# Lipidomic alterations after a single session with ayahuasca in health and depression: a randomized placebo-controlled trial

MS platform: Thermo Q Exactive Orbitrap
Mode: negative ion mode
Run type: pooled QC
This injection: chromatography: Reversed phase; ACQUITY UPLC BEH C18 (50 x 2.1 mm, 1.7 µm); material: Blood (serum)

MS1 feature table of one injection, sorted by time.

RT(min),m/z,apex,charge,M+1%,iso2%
5.37,172.106,6.3e4,-,-,-
5.39,375.203,7.7e4,-,-,-
5.40,366.993,1.7e5,-,-,-
5.40,453.289,9.2e4,-,-,-
5.40,428.915,9.0e4,-,-,-
5.40,145.087,8.8e4,-,-,-
5.40,418.913,8.7e4,-,-,-
5.40,149.009,8.4e4,-,-,-
5.40,147.014,6.4e4,-,-,-
5.41,381.337,1.1e5,-,-,-
5.41,213.113,1.0e5,-,-,-
5.41,257.140,9.9e4,-,-,-
5.41,224.023,8.4e4,-,-,-
5.41,490.873,8.0e4,-,-,-
5.41,188.972,7.8e4,-,-,-
5.41,249.150,7.3e4,-,-,-
5.42,382.013,1.4e5,-,-,-
5.42,139.007,1.1e5,-,-,-
5.42,217.022,9.3e4,-,-,-
5.42,183.033,7.7e4,-,-,-
5.42,209.004,6.5e4,-,-,-
5.44,491.244,2.9e5,1,34,-
5.44,513.303,1.4e5,-,-,-
5.44,389.499,9.9e4,-,-,-
5.44,389.078,8.9e4,-,-,-
5.44,251.148,6.9e4,-,-,-
5.44,213.077,6.4e4,-,-,-
5.44,445.243,6.4e4,-,-,-
5.45,380.033,3.5e5,-,-,-
5.45,618.299,2.4e5,1,43,-
5.45,355.011,2.2e5,-,-,-
5.45,132.868,2.1e5,-,-,-
5.45,591.280,1.5e5,-,-,-
5.45,217.090,1.1e5,-,-,-
5.45,389.090,1.1e5,-,-,-
5.45,616.326,8.6e4,-,-,-
5.45,522.239,7.9e4,-,-,-
5.45,361.187,7.1e4,-,-,-
5.45,369.301,7.0e4,-,-,-
5.45,285.134,6.9e4,-,-,-
5.45,100.934,6.6e4,-,-,-
5.45,218.043,6.3e4,-,-,-
5.46,280.974,2.6e5,-,-,-
5.46,116.929,1.1e5,-,-,-
5.46,318.037,1.1e5,-,-,-
5.46,156.952,8.3e4,-,-,-
5.46,531.283,8.2e4,-,-,-
5.46,418.967,7.4e4,-,-,-
5.46,371.171,6.9e4,-,-,-
5.46,123.056,6.7e4,-,-,-
5.46,341.196,6.5e4,-,-,-
5.47,250.981,4.3e5,-,-,-
5.47,471.281,1.7e5,-,-,-
5.47,217.017,1.5e5,-,-,-
5.47,155.108,1.0e5,-,-,-
5.47,216.915,7.5e4,-,-,-
5.47,327.254,7.0e4,-,-,-
5.47,403.197,6.7e4,-,-,-
5.47,259.155,6.6e4,-,-,-
5.47,231.087,6.3e4,-,-,-
5.49,134.865,1.6e5,-,-,-
5.49,457.998,8.3e4,-,-,-
5.49,431.228,7.5e4,-,-,-
5.49,452.072,7.5e4,-,-,-
5.49,305.161,7.4e4,-,-,-
5.49,129.019,7.3e4,-,-,-
5.49,433.209,6.5e4,-,-,-
5.50,252.979,1.6e5,-,-,-
5.50,465.273,1.3e5,-,-,-
5.50,216.989,1.3e5,-,-,-
5.50,300.081,1.1e5,-,-,-
5.50,140.973,1.1e5,-,-,-
5.50,229.045,1.0e5,-,-,-
5.50,184.098,8.2e4,-,-,-
5.50,303.145,6.7e4,-,-,-
5.51,141.062,1.2e5,-,-,-
5.51,113.061,1.0e5,-,-,-
5.51,187.134,9.7e4,-,-,-
5.51,122.033,9.6e4,-,-,-
5.51,329.161,9.5e4,-,-,-
5.51,249.150,8.7e4,-,-,-
5.51,111.020,7.1e4,-,-,-
5.51,113.024,6.7e4,-,-,-
5.51,391.316,6.3e4,-,-,-
5.52,225.149,7.2e4,-,-,-
5.52,231.943,6.7e4,-,-,-
5.52,153.092,6.2e4,-,-,-
5.54,257.103,8.2e4,-,-,-
5.56,467.286,2.0e5,-,-,-
5.56,146.960,1.2e5,-,-,-
5.56,118.041,1.0e5,-,-,-
5.56,142.910,8.8e4,-,-,-
5.56,597.218,7.8e4,-,-,-
5.56,301.166,7.2e4,-,-,-
5.56,313.238,6.7e4,-,-,-
5.56,218.963,6.6e4,-,-,-
5.57,470.261,1.4e5,-,-,-
5.57,550.840,7.5e4,-,-,-
5.57,255.961,7.3e4,-,-,-
5.57,215.165,7.0e4,-,-,-
5.57,424.856,6.8e4,-,-,-
5.57,301.129,6.5e4,-,-,-
5.58,257.240,9.4e4,-,-,-
5.58,127.076,7.7e4,-,-,-
5.58,818.586,7.2e4,-,-,-
5.58,188.972,6.7e4,-,-,-
5.60,211.931,9.5e4,-,-,-
5.60,261.134,7.5e4,-,-,-
5.60,512.838,6.7e4,-,-,-
5.61,331.176,8.2e4,-,-,-
5.62,406.936,6.4e4,-,-,-
5.62,469.310,6.3e4,-,-,-
5.63,401.218,9.4e4,-,-,-
5.63,230.028,8.6e4,-,-,-
5.63,227.092,6.8e4,-,-,-
5.63,185.028,6.7e4,-,-,-
5.65,141.011,2.5e5,-,-,-
5.65,259.119,6.8e4,-,-,-
5.65,415.234,6.8e4,-,-,-
5.65,347.171,6.5e4,-,-,-
5.67,189.980,7.5e4,-,-,-
5.68,197.118,7.6e4,-,-,-
5.69,442.980,1.1e5,-,-,-
5.69,216.984,7.1e4,-,-,-
5.69,136.017,6.5e4,-,-,-
5.71,387.203,8.9e4,-,-,-
5.71,271.192,7.8e4,-,-,-
5.72,217.087,1.3e5,-,-,-
5.72,141.061,1.2e5,-,-,-
5.72,415.307,8.2e4,-,-,-
5.72,352.949,7.4e4,-,-,-
5.72,413.221,6.4e4,-,-,-
5.74,146.972,1.5e5,-,-,-
5.74,378.985,8.7e4,-,-,-
5.75,283.192,8.8e4,-,-,-
5.75,451.875,6.9e4,-,-,-
5.75,218.963,6.8e4,-,-,-
5.75,435.861,6.4e4,-,-,-
5.77,140.974,8.4e4,-,-,-
5.78,221.067,9.0e4,-,-,-
5.78,285.207,8.8e4,-,-,-
5.78,347.878,7.4e4,-,-,-
5.78,225.149,7.0e4,-,-,-
5.78,167.071,6.3e4,-,-,-
5.79,689.558,1.1e5,-,-,-
5.79,183.033,7.1e4,-,-,-
5.79,139.076,6.9e4,-,-,-
5.80,421.299,7.4e4,-,-,-
5.80,465.334,7.3e4,-,-,-
5.82,140.986,6.8e4,-,-,-
5.83,216.918,1.6e5,-,-,-
5.83,523.256,8.5e4,-,-,-
5.83,300.263,7.7e4,-,-,-
5.83,213.113,6.8e4,-,-,-
5.83,222.977,6.4e4,-,-,-
5.84,146.960,1.2e5,-,-,-
5.84,372.865,8.6e4,-,-,-
5.84,358.951,8.4e4,-,-,-
5.84,169.017,6.8e4,-,-,-
5.85,298.247,6.4e4,-,-,-
5.85,508.812,6.3e4,-,-,-
5.87,141.011,2.3e5,-,-,-
5.87,217.018,1.4e5,-,-,-
5.87,453.289,1.0e5,-,-,-
5.87,369.301,8.3e4,-,-,-
5.87,316.925,7.5e4,-,-,-
5.88,522.239,7.4e4,-,-,-
5.89,186.114,9.4e4,-,-,-
5.89,136.863,7.1e4,-,-,-
5.89,471.262,6.5e4,-,-,-
5.90,428.915,1.0e5,-,-,-
5.90,229.108,8.6e4,-,-,-
5.90,215.165,7.9e4,-,-,-
5.90,206.980,6.5e4,-,-,-
5.91,465.334,9.9e4,-,-,-
5.91,224.023,9.5e4,-,-,-
5.91,290.906,7.8e4,-,-,-
5.91,211.098,7.6e4,-,-,-
5.93,343.176,8.0e4,-,-,-
5.93,371.170,7.1e4,-,-,-
5.93,259.155,6.5e4,-,-,-
5.94,194.928,9.9e4,-,-,-
5.94,275.026,8.4e4,-,-,-
5.94,172.106,8.2e4,-,-,-
5.94,127.076,6.6e4,-,-,-
5.95,233.979,8.2e4,-,-,-
5.95,255.960,8.0e4,-,-,-
5.95,183.005,6.5e4,-,-,-
5.96,176.981,1.0e5,-,-,-
5.96,157.994,6.9e4,-,-,-
5.98,393.905,1.1e5,-,-,-
5.98,168.030,8.7e4,-,-,-
5.98,406.936,6.8e4,-,-,-
5.99,415.307,1.2e5,-,-,-
5.99,361.187,6.6e4,-,-,-
6.00,285.207,1.0e5,-,-,-
6.00,123.056,6.8e4,-,-,-
6.01,146.960,1.4e5,-,-,-
6.01,136.863,7.3e4,-,-,-
6.01,407.282,6.6e4,-,-,-
6.02,361.012,9.6e4,-,-,-
6.02,218.963,9.1e4,-,-,-
6.02,139.023,8.2e4,-,-,-
6.02,146.918,6.5e4,-,-,-
6.04,149.061,9.0e4,-,-,-
6.04,116.080,8.2e4,-,-,-
6.05,142.910,6.9e4,-,-,-
6.05,347.878,6.8e4,-,-,-
6.06,614.984,1.0e5,-,-,-
6.06,141.024,1.0e5,-,-,-
6.06,157.051,9.0e4,-,-,-
6.06,569.222,6.4e4,-,-,-
6.07,356.977,8.4e4,-,-,-
6.07,169.123,7.4e4,-,-,-
6.07,301.166,7.1e4,-,-,-
6.07,301.129,6.6e4,-,-,-
6.09,309.280,2.0e5,-,-,-
6.09,216.915,9.2e4,-,-,-
6.09,171.066,8.8e4,-,-,-
6.09,290.906,7.6e4,-,-,-
6.09,153.092,6.5e4,-,-,-
6.09,182.989,6.4e4,-,-,-
6.10,216.989,1.5e5,-,-,-
6.10,217.089,1.4e5,-,-,-
6.10,550.840,6.5e4,-,-,-
6.11,113.061,9.8e4,-,-,-
6.12,257.240,9.3e4,-,-,-
6.12,221.067,8.1e4,-,-,-
6.12,111.020,7.2e4,-,-,-
6.12,480.309,6.9e4,-,-,-
6.12,157.035,6.3e4,-,-,-
6.13,543.230,7.0e4,-,-,-
6.13,161.045,6.6e4,-,-,-
6.13,572.805,6.4e4,-,-,-
6.13,206.980,6.3e4,-,-,-
6.15,251.148,8.1e4,-,-,-
6.15,431.228,7.1e4,-,-,-
6.16,331.176,6.9e4,-,-,-
6.17,141.061,1.2e5,-,-,-
6.17,412.874,9.4e4,-,-,-
6.17,364.928,9.4e4,-,-,-
6.17,356.978,7.4e4,-,-,-
6.17,231.087,7.3e4,-,-,-
6.17,139.007,6.9e4,-,-,-
6.17,147.013,6.2e4,-,-,-
6.18,146.960,1.5e5,-,-,-
6.18,149.009,7.1e4,-,-,-
6.18,479.323,6.6e4,-,-,-
6.20,274.962,8.6e4,-,-,-
6.20,513.303,8.4e4,-,-,-
6.20,343.176,7.4e4,-,-,-
6.20,604.362,7.2e4,-,-,-
6.20,259.119,6.6e4,-,-,-
6.21,469.885,1.2e5,-,-,-
6.21,352.949,9.5e4,-,-,-
6.21,327.254,8.0e4,-,-,-
6.21,136.017,7.6e4,-,-,-
6.21,259.155,6.7e4,-,-,-
6.21,113.024,6.6e4,-,-,-
6.21,167.071,6.3e4,-,-,-
6.22,843.594,8.2e4,-,-,-
6.22,169.017,6.9e4,-,-,-
6.22,415.198,6.8e4,-,-,-
6.23,547.311,1.1e5,-,-,-
6.23,448.846,7.7e4,-,-,-
6.23,131.061,6.5e4,-,-,-
6.25,215.165,7.6e4,-,-,-
6.26,216.986,8.2e4,-,-,-
6.26,217.085,7.3e4,-,-,-
6.26,508.357,6.5e4,-,-,-
6.27,155.108,1.1e5,-,-,-
6.27,469.311,7.7e4,-,-,-
6.28,445.243,8.1e4,-,-,-
6.28,141.026,6.7e4,-,-,-
6.29,140.973,1.2e5,-,-,-
6.29,142.012,1.1e5,-,-,-
6.29,168.030,9.2e4,-,-,-
6.29,163.076,8.2e4,-,-,-
6.29,300.263,7.5e4,-,-,-
6.29,189.980,7.3e4,-,-,-
6.29,211.931,7.2e4,-,-,-
6.31,217.108,9.3e4,-,-,-
6.31,300.081,9.2e4,-,-,-
6.31,142.910,9.2e4,-,-,-
6.31,127.996,6.7e4,-,-,-
6.31,183.005,6.5e4,-,-,-
6.32,189.007,7.0e4,-,-,-
6.33,403.307,1.5e5,-,-,-
6.33,140.986,7.2e4,-,-,-
6.33,146.919,6.6e4,-,-,-
6.34,572.805,7.5e4,-,-,-
6.34,157.035,6.9e4,-,-,-
6.34,415.233,6.5e4,-,-,-
6.36,245.103,8.0e4,-,-,-
6.37,146.960,1.3e5,-,-,-
6.37,230.028,8.9e4,-,-,-
6.37,412.950,6.6e4,-,-,-
6.38,136.863,6.5e4,-,-,-
6.38,591.279,6.3e4,-,-,-
6.39,347.878,8.0e4,-,-,-
6.39,165.041,7.0e4,-,-,-
6.41,539.345,8.1e4,-,-,-
6.41,300.263,7.2e4,-,-,-
6.43,356.977,1.0e5,-,-,-
6.43,301.011,1.0e5,-,-,-
6.43,257.103,8.8e4,-,-,-
6.43,428.915,8.2e4,-,-,-
6.44,229.108,8.6e4,-,-,-
6.44,329.233,7.6e4,-,-,-
6.44,333.155,6.4e4,-,-,-
6.45,204.026,1.1e5,-,-,-
6.45,391.316,8.1e4,-,-,-
6.45,255.124,7.5e4,-,-,-
6.45,415.234,7.4e4,-,-,-
6.45,259.119,7.4e4,-,-,-
6.47,221.999,9.7e4,-,-,-
6.47,391.305,7.4e4,-,-,-
6.47,213.016,6.4e4,-,-,-
6.47,371.171,6.2e4,-,-,-
6.48,147.013,7.1e4,-,-,-
6.49,141.011,2.6e5,-,-,-
6.49,113.024,6.5e4,-,-,-
6.49,253.144,6.4e4,-,-,-
6.50,216.915,1.1e5,-,-,-
6.50,475.254,7.0e4,-,-,-
6.52,345.155,9.6e4,-,-,-
6.52,457.998,8.6e4,-,-,-
6.52,183.005,7.1e4,-,-,-
6.53,318.037,9.5e4,-,-,-
6.53,161.045,7.3e4,-,-,-
6.53,303.145,6.2e4,-,-,-
6.54,137.025,9.1e4,-,-,-
6.54,424.856,9.0e4,-,-,-
6.54,249.150,7.2e4,-,-,-
6.54,227.092,7.2e4,-,-,-
6.54,359.208,6.8e4,-,-,-
6.54,122.025,6.4e4,-,-,-
6.55,838.560,1.1e5,-,-,-
6.55,357.192,8.2e4,-,-,-
6.55,172.106,6.5e4,-,-,-
6.57,333.155,7.5e4,-,-,-
6.57,212.928,6.5e4,-,-,-
6.58,141.012,2.5e5,-,-,-
6.58,217.086,8.7e4,-,-,-
6.58,125.043,8.2e4,-,-,-
6.58,139.007,6.3e4,-,-,-
6.59,142.910,9.3e4,-,-,-
6.59,146.919,6.4e4,-,-,-
6.60,543.229,8.3e4,-,-,-
6.60,315.181,6.8e4,-,-,-
6.60,479.323,6.6e4,-,-,-
6.61,580.362,8.1e4,-,-,-
6.61,140.986,8.1e4,-,-,-
6.61,229.045,7.5e4,-,-,-
6.63,141.063,9.0e4,-,-,-
6.63,352.949,9.0e4,-,-,-
6.63,285.207,7.9e4,-,-,-
6.63,257.240,7.3e4,-,-,-
6.63,157.994,6.8e4,-,-,-
6.63,435.860,6.3e4,-,-,-
6.64,140.972,1.1e5,-,-,-
6.64,290.906,8.6e4,-,-,-
6.64,193.087,6.4e4,-,-,-
6.65,591.280,1.0e5,-,-,-
6.65,116.929,8.2e4,-,-,-
6.65,188.972,7.9e4,-,-,-
6.65,153.092,7.6e4,-,-,-
6.65,572.805,7.2e4,-,-,-
6.66,243.196,8.1e4,-,-,-
6.66,234.929,7.8e4,-,-,-
6.66,375.166,7.0e4,-,-,-
6.66,316.925,6.8e4,-,-,-
6.66,167.071,6.4e4,-,-,-
6.67,127.076,8.3e4,-,-,-
6.69,141.024,9.9e4,-,-,-
6.69,343.176,8.9e4,-,-,-
6.69,313.238,6.4e4,-,-,-
6.71,157.006,1.1e5,-,-,-
6.71,407.265,8.9e4,-,-,-
6.71,431.228,8.6e4,-,-,-
6.71,846.614,6.8e4,-,-,-
6.71,169.017,6.6e4,-,-,-
6.71,543.230,6.5e4,-,-,-
6.72,216.915,7.8e4,-,-,-
6.72,547.296,6.8e4,-,-,-
6.74,369.301,7.9e4,-,-,-
6.74,173.045,7.3e4,-,-,-
6.75,522.239,8.8e4,-,-,-
6.75,219.999,8.8e4,-,-,-
6.75,361.187,6.9e4,-,-,-
6.75,597.256,6.3e4,-,-,-
6.76,216.989,1.2e5,-,-,-
6.76,299.150,1.2e5,-,-,-
6.77,189.007,6.9e4,-,-,-
6.77,445.243,6.7e4,-,-,-
6.79,165.041,8.9e4,-,-,-
6.79,230.028,8.7e4,-,-,-
6.79,355.011,7.6e4,-,-,-
6.79,389.182,7.3e4,-,-,-
6.79,139.077,6.5e4,-,-,-
